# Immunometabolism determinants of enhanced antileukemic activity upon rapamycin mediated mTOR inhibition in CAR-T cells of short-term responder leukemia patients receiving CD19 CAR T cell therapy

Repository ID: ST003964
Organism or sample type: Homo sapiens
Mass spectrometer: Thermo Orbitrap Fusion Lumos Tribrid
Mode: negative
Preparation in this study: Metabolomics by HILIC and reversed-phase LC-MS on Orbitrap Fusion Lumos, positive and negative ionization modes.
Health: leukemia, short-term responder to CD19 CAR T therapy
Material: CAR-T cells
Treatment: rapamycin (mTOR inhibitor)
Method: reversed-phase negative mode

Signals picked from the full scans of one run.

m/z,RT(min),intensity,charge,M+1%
410.9896,13.41,4.0e5,-,-
336.9731,13.41,2.5e5,-,-
535.0409,13.41,1.9e5,-,-
236.9958,13.42,6.3e5,-,-
369.0164,13.42,5.4e5,-,-
235.1704,13.42,3.8e5,-,-
269.0022,13.43,6.0e5,-,-
421.0295,13.43,5.2e5,-,-
388.9855,13.43,5.1e5,-,-
489.0365,13.43,5.0e5,-,-
433.0296,13.43,4.9e5,-,-
363.0271,13.43,4.3e5,-,-
341.2333,13.43,3.5e5,-,-
403.0383,13.43,2.9e5,-,-
402.9839,13.43,2.6e5,-,-
503.0527,13.43,2.4e5,-,-
587.0352,13.43,2.4e5,-,-
484.9867,13.43,2.3e5,-,-
557.0445,13.43,2.2e5,-,-
593.0259,13.43,2.0e5,-,-
526.9959,13.43,1.8e5,-,-
116.9957,13.43,1.7e5,-,-
401.0418,13.44,5.7e5,-,-
457.0302,13.44,5.5e5,-,-
391.0202,13.44,5.2e5,-,-
411.0267,13.44,4.9e5,-,-
461.0432,13.44,4.0e5,-,-
521.0429,13.44,3.5e5,-,-
395.0334,13.44,3.5e5,-,-
405.0360,13.44,2.5e5,-,-
457.0490,13.44,2.2e5,-,-
171.0663,13.44,2.0e5,-,-
351.2177,13.45,3.0e5,-,-
271.1913,13.46,6.8e5,-,-
423.1527,13.46,2.4e5,-,-
396.9917,13.47,6.7e5,-,-
455.0336,13.47,3.9e5,-,-
435.0450,13.47,2.2e5,-,-
523.0594,13.47,2.1e5,-,-
423.0455,13.47,2.0e5,-,-
266.9873,13.47,2.0e5,-,-
441.0364,13.47,3.8e5,-,-
335.0326,13.47,2.3e5,-,-
315.0258,13.47,1.9e5,-,-
323.1503,13.48,3.2e5,-,-
415.0388,13.48,3.2e5,-,-
258.9812,13.48,2.3e5,-,-
437.0426,13.48,2.3e5,-,-
447.0459,13.48,2.2e5,-,-
357.0350,13.48,1.9e5,-,-
431.0327,13.49,5.9e5,-,-
423.0271,13.49,4.3e5,-,-
295.1552,13.49,2.7e5,-,-
550.9956,13.49,1.8e5,-,-
401.0228,13.50,6.3e5,-,-
443.0332,13.50,3.8e5,-,-
473.0429,13.50,3.3e5,-,-
547.0402,13.50,2.7e5,-,-
415.0576,13.50,2.7e5,-,-
447.0643,13.50,2.6e5,-,-
425.0425,13.50,2.5e5,-,-
443.0524,13.50,2.3e5,-,-
377.0231,13.51,5.3e5,-,-
197.0031,13.52,2.0e5,-,-
243.1602,13.52,1.9e5,-,-
451.0207,13.53,6.6e5,-,-
481.0298,13.53,5.7e5,-,-
441.0179,13.53,5.6e5,-,-
461.0241,13.53,5.4e5,-,-
465.0547,13.53,3.7e5,-,-
541.0501,13.53,3.0e5,-,-
535.0588,13.53,2.0e5,-,-
387.0074,13.54,6.9e5,-,-
420.9924,13.54,5.5e5,-,-
483.0272,13.54,5.1e5,-,-
449.0430,13.54,4.9e5,-,-
456.9925,13.54,4.8e5,-,-
523.0397,13.54,4.4e5,-,-
509.0432,13.54,3.7e5,-,-
493.0493,13.54,3.6e5,-,-
327.2178,13.54,2.2e5,-,-
474.2859,13.54,1.8e5,-,-
529.0498,13.54,1.6e5,-,-
427.0019,13.55,7.0e5,-,-
425.0051,13.55,6.5e5,-,-
413.0244,13.55,5.8e5,-,-
249.1496,13.55,2.8e5,-,-
485.0430,13.55,2.7e5,-,-
777.5489,13.55,2.5e5,-,-
255.1965,13.55,2.2e5,-,-
493.0301,13.56,5.6e5,-,-
433.0483,13.56,5.3e5,-,-
235.1340,13.56,2.7e5,-,-
428.9805,13.56,1.9e5,-,-
445.0487,13.57,2.8e5,-,-
311.1867,13.57,2.6e5,-,-
609.0380,13.57,2.1e5,-,-
505.0493,13.58,2.7e5,-,-
130.9925,13.58,1.9e5,-,-
190.9934,13.58,1.9e5,-,-
